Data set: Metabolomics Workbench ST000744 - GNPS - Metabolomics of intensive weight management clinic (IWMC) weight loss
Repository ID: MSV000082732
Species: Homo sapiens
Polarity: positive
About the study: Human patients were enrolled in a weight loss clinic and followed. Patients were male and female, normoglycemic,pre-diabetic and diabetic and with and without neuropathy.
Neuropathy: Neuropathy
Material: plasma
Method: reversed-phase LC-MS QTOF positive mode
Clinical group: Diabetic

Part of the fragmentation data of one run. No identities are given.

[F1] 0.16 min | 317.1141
peak(317.1153, 100) | peak(256.9635, 51) | peak(214.9548, 5) | peak(98.9727, 4) | peak(258.2496, 2) | peak(257.9660, 2) | peak(300.1595, 2) | peak(88.1120, 2) | peak(257.0237, 2) | peak(299.2092, 2) | peak(136.9249, 2) | peak(298.9503, 2)

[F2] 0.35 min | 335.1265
peak(301.1086, 100) | peak(255.1049, 57) | peak(317.1060, 31) | peak(303.1190, 23) | peak(293.1055, 19) | peak(275.0939, 18) | peak(257.1176, 17) | peak(283.0998, 16) | peak(285.1116, 12) | peak(241.0882, 11) | peak(318.1359, 11) | peak(227.1125, 9) | peak(256.9539, 8) | peak(149.0180, 7) | peak(240.0807, 5) | peak(318.0512, 5) | peak(233.0879, 4) | peak(215.0731, 4)

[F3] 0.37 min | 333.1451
peak(136.9393, 100) | peak(234.9158, 89) | peak(333.1438, 52) | peak(301.1166, 20) | peak(283.1101, 15) | peak(255.1129, 14) | peak(241.0970, 12) | peak(227.1163, 6) | peak(114.8913, 5) | peak(96.9232, 5) | peak(168.9479, 4) | peak(250.9597, 4) | peak(214.8339, 4) | peak(251.1378, 3) | peak(98.9198, 3) | peak(273.1287, 3) | peak(239.0920, 3)

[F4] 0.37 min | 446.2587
peak(200.0692, 100) | peak(326.9865, 77) | peak(364.0712, 44) | peak(114.8934, 39) | peak(112.8979, 26) | peak(270.8323, 25) | peak(405.3130, 18) | peak(348.1609, 17) | peak(184.0936, 17) | peak(429.2446, 15) | peak(386.0620, 15) | peak(162.9742, 14) | peak(266.0904, 13) | peak(254.8561, 13) | peak(429.2735, 13) | peak(282.0710, 11) | peak(140.9943, 11) | peak(276.1201, 11)

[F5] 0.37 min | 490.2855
peak(112.8961, 100) | peak(294.8735, 80) | peak(292.8745, 58) | peak(310.8458, 57) | peak(114.8927, 51) | peak(268.8315, 51) | peak(136.9390, 47) | peak(408.7946, 45) | peak(276.9025, 30) | peak(252.8568, 30) | peak(392.8476, 27) | peak(260.7639, 27) | peak(490.2897, 22) | peak(244.9569, 22) | peak(430.0533, 20) | peak(218.9426, 19) | peak(212.8706, 19) | peak(390.8631, 15)

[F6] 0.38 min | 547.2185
peak(300.9464, 100) | peak(464.9522, 93) | peak(284.9719, 93) | peak(448.9767, 55) | peak(382.9478, 53) | peak(136.9401, 49) | peak(218.9426, 41) | peak(202.9688, 38) | peak(547.2172, 30) | peak(292.8773, 15) | peak(530.1907, 14) | peak(366.9783, 13) | peak(529.2074, 11) | peak(120.9656, 10) | peak(112.8959, 9) | peak(448.8147, 9) | peak(268.8358, 7) | peak(268.9998, 6)

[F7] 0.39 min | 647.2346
peak(466.9461, 100) | peak(292.8752, 99) | peak(302.9406, 97) | peak(300.9453, 85) | peak(564.9311, 85) | peak(548.9471, 80) | peak(482.9278, 80) | peak(136.9396, 73) | peak(464.9544, 72) | peak(294.8749, 60) | peak(318.9169, 58) | peak(218.9445, 49) | peak(284.9713, 46) | peak(368.9039, 45) | peak(548.8848, 45) | peak(316.9254, 43) | peak(384.9518, 41) | peak(138.9383, 39)

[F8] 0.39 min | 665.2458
peak(665.2388, 100) | peak(647.2330, 21) | peak(605.2302, 14) | peak(315.1324, 14) | peak(443.1443, 12) | peak(529.2026, 12) | peak(587.2186, 9) | peak(333.1061, 8) | peak(629.2225, 7) | peak(315.0941, 7) | peak(316.9207, 6) | peak(136.9392, 5) | peak(292.8725, 5) | peak(511.1999, 4) | peak(234.9156, 4) | peak(298.1041, 4) | peak(566.7563, 4) | peak(220.9409, 4)

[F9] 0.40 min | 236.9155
peak(138.9341, 100) | peak(136.9358, 53)

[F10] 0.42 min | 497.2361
peak(497.2348, 100) | peak(316.9203, 44) | peak(136.9397, 42) | peak(218.9426, 33) | peak(234.9171, 20) | peak(398.9227, 16) | peak(300.9442, 14) | peak(332.8926, 10) | peak(414.8951, 3) | peak(317.9262, 2)

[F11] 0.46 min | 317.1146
peak(317.1153, 100) | peak(136.9400, 62) | peak(218.9434, 31) | peak(234.9165, 14) | peak(299.1409, 9) | peak(85.0297, 3)

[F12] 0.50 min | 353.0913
peak(353.0912, 100) | peak(271.0515, 27) | peak(255.1008, 21) | peak(255.0725, 13) | peak(271.1142, 13) | peak(271.0722, 11) | peak(294.1127, 11) | peak(112.8956, 11) | peak(271.1278, 10) | peak(293.0211, 9) | peak(255.1953, 8) | peak(74.0952, 8) | peak(292.9979, 8) | peak(114.8942, 7) | peak(119.0901, 7) | peak(318.2137, 6) | peak(271.1660, 5) | peak(255.1474, 5)

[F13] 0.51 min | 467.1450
peak(467.1439, 100) | peak(414.3001, 10) | peak(432.3020, 5) | peak(394.0965, 5) | peak(450.1479, 5) | peak(450.3109, 4) | peak(409.1638, 3) | peak(450.3347, 3) | peak(406.9543, 2) | peak(369.1681, 2) | peak(393.0804, 2) | peak(339.2695, 2) | peak(369.1971, 2) | peak(337.0201, 1) | peak(450.1674, 1) | peak(407.0371, 1) | peak(189.0521, 1) | peak(369.1409, 1)

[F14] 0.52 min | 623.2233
peak(623.2230, 100) | peak(219.1735, 13) | peak(325.0940, 9) | peak(220.1775, 9) | peak(425.1348, 4) | peak(337.0958, 4) | peak(409.1634, 3) | peak(388.1833, 2) | peak(387.1817, 1) | peak(427.1354, 1)

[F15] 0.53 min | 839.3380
peak(453.1651, 100) | peak(425.1347, 49) | peak(839.3356, 15)

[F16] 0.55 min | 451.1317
peak(416.3159, 100) | peak(434.3234, 39) | peak(434.1561, 28) | peak(434.3448, 23) | peak(415.3111, 14) | peak(341.2810, 13) | peak(387.1903, 12) | peak(415.2968, 12) | peak(390.9887, 11) | peak(434.1775, 11) | peak(398.3326, 9) | peak(391.2042, 9) | peak(136.9412, 8) | peak(175.0151, 8) | peak(323.2716, 7) | peak(300.1371, 7) | peak(387.3155, 7) | peak(433.1732, 7)

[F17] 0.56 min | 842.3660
peak(455.1680, 100) | peak(456.1700, 85) | peak(454.1695, 42) | peak(427.1360, 29) | peak(428.1382, 20) | peak(453.1680, 19) | peak(426.1417, 11) | peak(425.1350, 6)

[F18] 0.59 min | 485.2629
peak(485.2605, 100) | peak(71.0627, 29) | peak(425.1299, 5) | peak(468.3518, 2) | peak(450.3453, 1) | peak(425.2003, 1) | peak(284.1750, 1) | peak(124.9915, 1) | peak(185.0136, 1) | peak(449.3467, 1)

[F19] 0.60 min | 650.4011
peak(650.3994, 100) | peak(219.1744, 41) | peak(415.2103, 12) | peak(454.1740, 3) | peak(119.0858, 2) | peak(432.2364, 1) | peak(281.1422, 1)

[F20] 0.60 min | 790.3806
peak(387.1801, 100) | peak(404.2045, 59) | peak(790.3882, 21) | peak(453.1633, 8) | peak(415.2127, 6) | peak(267.1230, 5) | peak(730.2823, 5) | peak(437.1935, 5) | peak(605.5345, 5) | peak(105.0706, 4) | peak(454.1659, 4) | peak(121.0650, 3) | peak(730.1712, 3) | peak(415.2002, 3)

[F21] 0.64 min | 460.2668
peak(460.2690, 100) | peak(443.2064, 23) | peak(415.2132, 22) | peak(119.0866, 21) | peak(135.0823, 4) | peak(281.1393, 2) | peak(309.1360, 1) | peak(295.1237, 1) | peak(397.2145, 1) | peak(117.0688, 1) | peak(147.0661, 1) | peak(129.0529, 1)

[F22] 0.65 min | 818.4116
peak(415.2115, 100) | peak(432.2371, 64) | peak(818.4109, 52) | peak(387.1813, 27) | peak(404.2079, 17) | peak(119.0861, 9) | peak(281.1394, 5)

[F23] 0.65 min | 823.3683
peak(437.1931, 100) | peak(823.3680, 45) | peak(409.1595, 16) | peak(453.1670, 3)

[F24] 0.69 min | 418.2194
peak(418.2189, 100) | peak(119.0862, 39) | peak(120.0893, 36) | peak(121.0926, 12) | peak(135.0804, 5) | peak(136.0843, 4) | peak(122.0964, 2) | peak(133.0629, 2) | peak(401.1925, 2) | peak(283.1454, 2) | peak(284.1490, 2) | peak(137.0875, 2) | peak(91.0550, 2) | peak(107.0855, 1) | peak(400.2076, 1) | peak(267.1296, 1)

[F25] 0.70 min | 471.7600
peak(437.3249, 100) | peak(401.3044, 72) | peak(455.3310, 58) | peak(418.3438, 48) | peak(454.1609, 41) | peak(102.0915, 40) | peak(119.0879, 35) | peak(293.2477, 32) | peak(436.3454, 31) | peak(455.2705, 29) | peak(454.3480, 26) | peak(267.1895, 25) | peak(400.3160, 25) | peak(268.1913, 23) | peak(419.3115, 19) | peak(250.1872, 19) | peak(454.3077, 18) | peak(133.0846, 16)

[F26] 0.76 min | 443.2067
peak(443.2059, 100) | peak(119.0845, 61) | peak(408.3270, 18) | peak(426.3238, 9) | peak(147.1159, 7) | peak(426.2974, 7) | peak(425.2877, 7) | peak(59.0626, 5) | peak(117.0734, 4) | peak(407.3517, 4) | peak(247.2401, 4) | peak(341.1875, 4) | peak(309.1366, 4) | peak(295.1266, 4) | peak(91.0586, 4) | peak(59.0670, 3) | peak(135.0820, 3) | peak(75.1034, 2)

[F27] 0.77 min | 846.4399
peak(415.2100, 100) | peak(432.2366, 32) | peak(846.4382, 18) | peak(119.0863, 9) | peak(281.1382, 8)

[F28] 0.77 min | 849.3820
peak(416.2143, 100) | peak(417.2156, 100) | peak(435.1654, 63) | peak(437.1929, 59) | peak(415.2098, 55) | peak(418.2166, 50) | peak(433.2376, 38) | peak(849.3894, 34) | peak(434.2421, 32) | peak(432.2380, 18) | peak(435.2433, 18) | peak(119.0859, 16) | peak(453.1690, 10) | peak(281.1376, 7) | peak(120.0886, 7) | peak(282.1402, 5) | peak(135.0826, 4) | peak(283.1420, 4)

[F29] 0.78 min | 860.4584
peak(429.2265, 100) | peak(446.2502, 76) | peak(415.2085, 34) | peak(432.2382, 19) | peak(119.0865, 6) | peak(798.1772, 5) | peak(474.2646, 5) | peak(726.3354, 4) | peak(437.1959, 4) | peak(445.1055, 4) | peak(446.0959, 3)

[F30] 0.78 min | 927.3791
peak(513.1777, 100) | peak(927.3770, 87) | peak(867.3539, 59) | peak(453.1582, 18) | peak(513.3519, 5) | peak(513.1152, 5) | peak(437.1942, 4)
